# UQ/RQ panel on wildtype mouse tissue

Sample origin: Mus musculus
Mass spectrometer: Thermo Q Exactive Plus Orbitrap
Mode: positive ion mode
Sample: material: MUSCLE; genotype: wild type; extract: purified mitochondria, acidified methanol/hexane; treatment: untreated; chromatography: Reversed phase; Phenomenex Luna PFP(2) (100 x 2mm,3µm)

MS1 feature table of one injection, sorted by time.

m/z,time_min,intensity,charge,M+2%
955.723,4.43,1.7e4,-,-
851.708,4.43,1.6e4,-,-
996.769,4.43,1.3e4,-,-
896.731,4.44,5.4e4,-,-
716.549,4.44,5.3e4,-,-
887.634,4.44,4.7e4,-,-
882.737,4.44,3.7e4,-,-
682.434,4.44,3.5e4,-,-
715.584,4.44,3.0e4,-,-
793.531,4.44,3.0e4,-,-
946.731,4.44,2.9e4,-,-
926.743,4.44,2.7e4,-,-
781.681,4.44,2.5e4,-,-
969.757,4.44,2.3e4,-,-
632.637,4.44,2.1e4,-,-
990.741,4.44,1.8e4,-,-
959.731,4.44,1.8e4,-,-
707.025,4.44,1.4e4,-,-
911.722,4.45,3.4e4,-,-
737.485,4.45,3.1e4,-,-
797.663,4.45,3.1e4,-,-
879.583,4.45,3.1e4,-,-
774.433,4.45,3.0e4,-,-
850.686,4.45,2.9e4,-,-
909.720,4.45,2.6e4,-,-
941.755,4.45,2.5e4,-,-
927.735,4.45,2.4e4,-,-
841.681,4.45,2.4e4,-,-
940.766,4.45,2.3e4,-,-
834.586,4.45,2.3e4,-,-
677.033,4.45,2.2e4,-,-
938.739,4.45,2.1e4,-,-
962.732,4.45,1.9e4,-,-
655.019,4.45,1.9e4,-,-
906.704,4.45,1.8e4,-,-
775.460,4.45,1.5e4,-,-
952.219,4.45,1.4e4,-,-
619.532,4.45,1.4e4,-,-
736.632,4.46,5.2e4,1,-
753.503,4.46,4.7e4,-,-
786.619,4.46,2.6e4,-,-
908.744,4.46,2.2e4,-,-
655.014,4.46,2.2e4,-,-
961.733,4.46,1.9e4,-,-
669.417,4.47,5.5e4,-,-
643.367,4.47,2.5e4,1,-
871.689,4.47,2.4e4,-,-
667.529,4.47,2.2e4,2,-
735.074,4.47,1.3e4,-,-
865.722,4.48,3.6e4,-,-
601.446,4.48,3.3e4,-,-
607.570,4.48,2.9e4,-,-
665.587,4.48,1.5e4,-,-
730.431,4.49,4.6e4,-,-
690.520,4.49,3.5e4,-,-
640.554,4.49,3.3e4,-,-
687.388,4.49,2.0e4,-,-
795.692,4.50,4.8e4,-,-
650.588,4.50,3.6e4,-,-
711.562,4.50,3.2e4,-,-
928.739,4.50,2.5e4,-,-
667.612,4.50,2.3e4,-,-
713.061,4.50,1.6e4,-,-
733.403,4.51,4.7e4,-,-
880.748,4.51,4.4e4,-,-
879.576,4.51,3.1e4,-,-
881.738,4.51,2.6e4,-,-
615.486,4.52,4.8e4,-,-
988.749,4.52,3.7e4,-,-
671.569,4.52,3.6e4,-,-
725.646,4.52,2.5e4,-,-
990.733,4.53,5.4e4,-,-
965.745,4.53,5.3e4,-,-
675.516,4.53,5.3e4,-,-
980.778,4.53,4.6e4,-,-
620.542,4.53,4.1e4,1,-
905.642,4.53,3.9e4,-,-
878.738,4.53,3.8e4,1,-
676.584,4.53,3.4e4,-,-
704.511,4.53,2.7e4,-,-
635.459,4.53,2.3e4,-,-
686.184,4.53,1.9e4,-,-
666.610,4.54,5.5e4,-,-
930.700,4.54,5.4e4,1,-
951.747,4.54,5.1e4,-,-
996.790,4.54,5.0e4,-,-
623.585,4.54,4.7e4,-,-
606.553,4.54,4.6e4,-,-
698.600,4.54,4.5e4,-,-
653.555,4.54,4.1e4,-,-
929.733,4.54,4.0e4,-,-
625.585,4.54,3.6e4,-,-
668.624,4.54,3.5e4,-,-
630.619,4.54,3.5e4,-,-
723.635,4.54,3.2e4,-,-
693.615,4.54,2.6e4,-,-
677.592,4.54,2.5e4,-,-
748.661,4.54,1.7e4,-,-
984.758,4.55,5.1e4,-,-
912.729,4.55,5.0e4,-,-
795.680,4.55,4.9e4,-,-
753.662,4.55,3.8e4,-,-
997.771,4.55,2.7e4,-,-
739.649,4.55,2.7e4,-,-
727.442,4.55,2.6e4,-,-
653.622,4.55,1.8e4,-,-
657.558,4.56,5.0e4,-,-
709.631,4.56,2.7e4,-,-
639.588,4.56,2.3e4,-,-
731.427,4.56,1.5e4,-,-
892.752,4.57,4.5e4,-,-
649.583,4.57,3.5e4,-,-
767.404,4.57,1.3e4,-,-
767.524,4.58,3.8e4,-,-
717.410,4.58,3.7e4,-,-
732.634,4.59,4.3e4,-,-
691.034,4.59,1.6e4,-,-
720.052,4.59,1.2e4,-,-
925.759,4.60,3.8e4,-,-
790.677,4.60,3.6e4,-,-
712.454,4.60,3.4e4,-,-
620.572,4.60,3.4e4,-,-
889.637,4.60,3.4e4,-,-
883.705,4.60,3.3e4,-,-
718.409,4.60,2.9e4,-,-
878.749,4.60,2.5e4,-,-
745.611,4.60,2.3e4,-,-
784.461,4.61,5.4e4,1,-
868.731,4.61,4.5e4,-,-
627.448,4.61,4.2e4,-,-
668.613,4.61,3.9e4,-,-
630.568,4.61,3.5e4,-,-
797.657,4.61,3.4e4,-,-
798.674,4.62,4.4e4,-,-
807.669,4.62,3.7e4,-,-
927.753,4.62,3.1e4,-,-
655.485,4.62,2.4e4,-,-
650.614,4.63,4.7e4,-,-
923.728,4.63,4.6e4,-,-
610.529,4.63,3.9e4,-,-
898.740,4.63,3.6e4,-,-
629.569,4.63,3.1e4,-,-
983.767,4.63,2.5e4,-,-
886.699,4.64,4.9e4,-,-
805.574,4.64,4.7e4,-,-
937.752,4.64,4.6e4,-,-
746.652,4.64,4.3e4,-,-
621.434,4.64,4.0e4,-,-
652.449,4.64,3.8e4,-,-
856.673,4.64,3.7e4,-,-
928.752,4.64,3.5e4,-,-
797.522,4.64,3.2e4,1,-
614.475,4.64,3.1e4,-,-
636.436,4.64,2.9e4,-,-
619.427,4.64,1.5e4,-,-
644.592,4.65,5.5e4,-,-
911.712,4.65,3.9e4,-,-
677.612,4.65,3.5e4,-,-
645.583,4.65,2.7e4,-,-
748.540,4.66,3.5e4,-,-
855.330,4.67,3.6e4,-,-
832.531,4.70,5.2e4,-,-
643.370,4.70,5.2e4,-,-
790.576,4.70,4.2e4,-,-
785.503,4.71,5.5e4,-,-
845.616,4.71,5.3e4,-,-
670.411,4.71,4.0e4,-,-
852.378,4.72,5.0e4,-,-
756.349,4.72,4.9e4,-,-
830.690,4.73,5.3e4,-,-
810.357,4.73,5.2e4,-,-
621.435,4.74,4.8e4,-,-
808.669,4.75,5.2e4,-,-
611.460,4.75,4.9e4,-,-
760.207,4.75,4.7e4,-,-
863.614,4.75,4.5e4,-,-
780.555,4.75,4.2e4,-,-
735.534,4.75,3.6e4,-,-
605.523,4.75,3.3e4,-,-
641.470,4.75,2.8e4,-,-
818.471,4.75,2.5e4,-,-
762.200,4.75,2.4e4,-,-
844.659,4.76,5.1e4,-,-
852.691,4.76,5.0e4,-,-
932.718,4.76,3.3e4,-,-
639.490,4.77,5.0e4,-,-
925.729,4.77,4.7e4,-,-
980.787,4.77,3.4e4,-,-
854.714,4.77,3.2e4,-,-
701.525,4.77,3.1e4,-,-
615.487,4.77,1.9e4,-,-
656.518,4.77,1.9e4,-,-
719.544,4.77,1.7e4,-,-
957.719,4.78,5.5e4,1,65
728.602,4.78,4.6e4,-,-
771.653,4.78,4.6e4,-,-
867.706,4.78,4.2e4,-,-
948.747,4.78,3.4e4,-,-
778.707,4.78,3.3e4,-,-
822.714,4.78,2.8e4,-,-
720.647,4.78,2.5e4,-,-
688.533,4.78,2.0e4,-,-
752.660,4.78,2.0e4,-,-
821.732,4.78,1.8e4,-,-
754.630,4.79,5.3e4,-,-
722.656,4.79,5.2e4,1,-
658.497,4.79,4.9e4,-,-
919.730,4.79,4.8e4,-,-
617.506,4.79,4.6e4,-,-
631.575,4.79,4.4e4,-,-
716.638,4.79,4.3e4,-,-
692.647,4.79,4.3e4,-,-
886.711,4.79,4.3e4,-,-
670.525,4.79,4.2e4,-,-
742.630,4.79,4.0e4,-,-
689.515,4.79,4.0e4,-,-
816.674,4.79,4.0e4,-,-
960.745,4.79,3.9e4,-,-
659.506,4.79,3.9e4,-,-
796.678,4.79,3.8e4,-,-
635.454,4.79,3.8e4,-,-
780.705,4.79,3.7e4,-,-
798.682,4.79,3.7e4,-,-
955.755,4.79,3.6e4,-,-
760.568,4.79,3.6e4,-,-
961.768,4.79,3.2e4,-,-
985.743,4.79,3.1e4,-,-
891.670,4.79,3.1e4,-,-
797.669,4.79,3.1e4,-,-
972.754,4.79,3.0e4,-,-
799.667,4.79,3.0e4,-,-
832.689,4.79,3.0e4,-,-
826.693,4.79,2.9e4,-,-
991.709,4.79,2.8e4,-,-
974.749,4.79,2.8e4,-,-
839.695,4.79,2.0e4,-,-
989.727,4.79,1.8e4,-,-
812.515,4.79,1.4e4,-,-
697.631,4.79,1.4e4,-,-
869.714,4.80,5.4e4,-,-
666.615,4.80,5.3e4,-,-
698.592,4.80,5.3e4,-,-
778.699,4.80,5.2e4,-,-
954.766,4.80,5.2e4,-,-
959.729,4.80,5.0e4,-,-
924.739,4.80,4.8e4,1,-
724.621,4.80,4.6e4,-,-
846.648,4.80,4.5e4,-,-
684.595,4.80,4.5e4,-,-
774.681,4.80,4.5e4,-,-
922.762,4.80,4.4e4,-,-
750.665,4.80,4.4e4,-,-
858.684,4.80,4.4e4,-,-
727.612,4.80,4.4e4,-,-
703.542,4.80,4.2e4,-,-
899.740,4.80,4.2e4,1,-
650.614,4.80,4.2e4,-,-
882.694,4.80,4.2e4,-,-
951.721,4.80,4.1e4,-,-
837.729,4.80,4.1e4,-,-
694.631,4.80,4.1e4,-,-
600.471,4.80,4.0e4,-,-
824.690,4.80,3.7e4,-,-
873.651,4.80,3.5e4,-,-
947.753,4.80,3.4e4,-,-
912.750,4.80,3.4e4,-,-
914.728,4.80,3.3e4,-,-
965.687,4.80,3.2e4,-,-
630.492,4.80,3.2e4,-,-
696.649,4.80,2.9e4,-,-
986.771,4.80,2.8e4,-,-
768.657,4.80,2.5e4,-,-
625.598,4.80,2.4e4,-,-
987.754,4.80,2.3e4,-,-
671.545,4.80,2.3e4,-,-
667.633,4.80,1.8e4,-,-
992.743,4.80,1.8e4,-,-
665.594,4.80,1.3e4,-,-
720.045,4.80,1.2e4,-,-
800.663,4.81,3.2e4,-,-
808.722,4.81,2.7e4,-,-
704.528,4.81,2.4e4,-,-
622.601,4.81,2.0e4,-,-
685.612,4.81,1.5e4,-,-
745.616,4.82,4.6e4,-,-
794.685,4.82,4.5e4,-,-
701.599,4.82,1.9e4,-,-
806.734,4.83,4.4e4,-,-
630.619,4.83,4.1e4,-,-
772.636,4.83,3.9e4,-,-
602.593,4.83,3.7e4,-,-
932.741,4.83,2.0e4,-,-
995.657,4.83,1.8e4,-,-
624.607,4.84,5.2e4,-,-
620.604,4.84,4.8e4,1,-
672.616,4.84,4.7e4,-,-
861.660,4.84,4.5e4,-,-
697.526,4.84,4.4e4,-,-
713.627,4.84,4.1e4,-,-
640.593,4.84,3.7e4,-,-
990.699,4.84,3.3e4,-,-
651.551,4.84,2.7e4,-,-
715.617,4.84,2.4e4,-,-
655.381,4.84,2.2e4,1,-
981.275,4.84,2.2e4,-,-
877.724,4.84,1.9e4,-,-
720.529,4.84,1.8e4,-,-
983.272,4.84,1.5e4,-,-
711.642,4.84,1.5e4,-,-
631.568,4.85,5.5e4,-,-
621.449,4.85,4.6e4,-,-
867.697,4.85,3.8e4,-,-
818.701,4.85,3.7e4,-,-
788.598,4.85,3.6e4,-,-
641.590,4.85,3.3e4,-,-
726.601,4.85,3.2e4,-,-
862.618,4.85,2.9e4,-,-
724.517,4.85,2.7e4,-,-
859.687,4.85,2.7e4,-,-
956.760,4.85,2.6e4,-,-
767.666,4.85,2.6e4,-,-
879.596,4.85,2.5e4,-,-
950.723,4.85,2.4e4,-,-
755.649,4.85,2.2e4,-,-
978.749,4.85,1.9e4,-,-
689.523,4.85,1.9e4,-,-
808.390,4.85,1.7e4,-,-
712.614,4.86,5.2e4,-,-
613.622,4.86,4.8e4,-,-
898.750,4.86,3.8e4,-,-
913.725,4.86,3.6e4,-,-
815.702,4.86,3.6e4,-,-
946.743,4.86,3.5e4,-,-
660.489,4.86,3.3e4,-,-
638.642,4.86,2.8e4,-,-
626.586,4.86,2.8e4,-,-
777.567,4.86,2.8e4,-,-
749.542,4.86,2.4e4,-,-
767.529,4.86,2.2e4,-,-
617.469,4.86,1.7e4,-,-
743.434,4.86,1.6e4,-,-
954.782,4.87,3.7e4,1,-
716.537,4.87,3.3e4,-,-
776.569,4.87,2.9e4,-,-
985.758,4.87,2.2e4,-,-
972.739,4.87,2.0e4,-,-
640.492,4.87,1.2e4,-,-
902.736,4.88,4.4e4,-,-
632.633,4.88,2.5e4,-,-
945.712,4.88,2.3e4,-,-
606.589,4.89,4.2e4,-,-
629.499,4.89,2.0e4,-,-
781.679,4.89,2.0e4,-,-
746.560,4.89,1.9e4,-,-
900.696,4.90,4.9e4,-,-
964.808,4.90,4.0e4,-,-
679.476,4.90,3.3e4,-,-
688.526,4.90,3.0e4,-,-
670.521,4.90,2.2e4,-,-
707.488,4.90,1.5e4,-,-
632.988,4.90,1.4e4,-,-
607.519,4.91,3.4e4,-,-
677.477,4.91,2.6e4,-,-
771.644,4.91,2.6e4,-,-
967.721,4.91,2.6e4,-,-
992.728,4.91,2.5e4,1,-
947.730,4.91,2.4e4,-,-
812.522,4.91,1.6e4,-,-
601.474,4.91,1.4e4,-,-
901.715,4.92,3.6e4,-,-
687.629,4.92,3.2e4,1,-
683.500,4.92,2.7e4,-,-
953.746,4.92,2.4e4,-,-
966.724,4.92,2.2e4,-,-
759.597,4.92,2.2e4,-,-
764.557,4.92,2.0e4,-,-
699.609,4.92,1.9e4,-,-
820.742,4.93,3.4e4,-,-
758.607,4.93,3.2e4,-,-
899.719,4.93,2.8e4,-,-
657.590,4.93,2.0e4,-,-
774.255,4.93,1.9e4,-,-
978.757,4.93,1.7e4,-,-
756.646,4.93,1.5e4,-,-
723.665,4.93,1.5e4,-,-
634.618,4.94,5.0e4,1,-
752.651,4.94,3.9e4,-,-
671.605,4.94,3.6e4,-,-
809.624,4.94,3.3e4,-,-
764.714,4.94,3.3e4,-,-
710.652,4.94,2.5e4,-,-
798.685,4.94,2.3e4,-,-
782.683,4.94,2.3e4,-,-
654.613,4.94,2.3e4,-,-
864.271,4.94,2.2e4,-,-
823.711,4.94,2.1e4,-,-
847.634,4.94,2.1e4,-,-
637.380,4.94,1.4e4,-,-
778.666,4.95,5.1e4,-,-
922.760,4.95,4.2e4,-,-
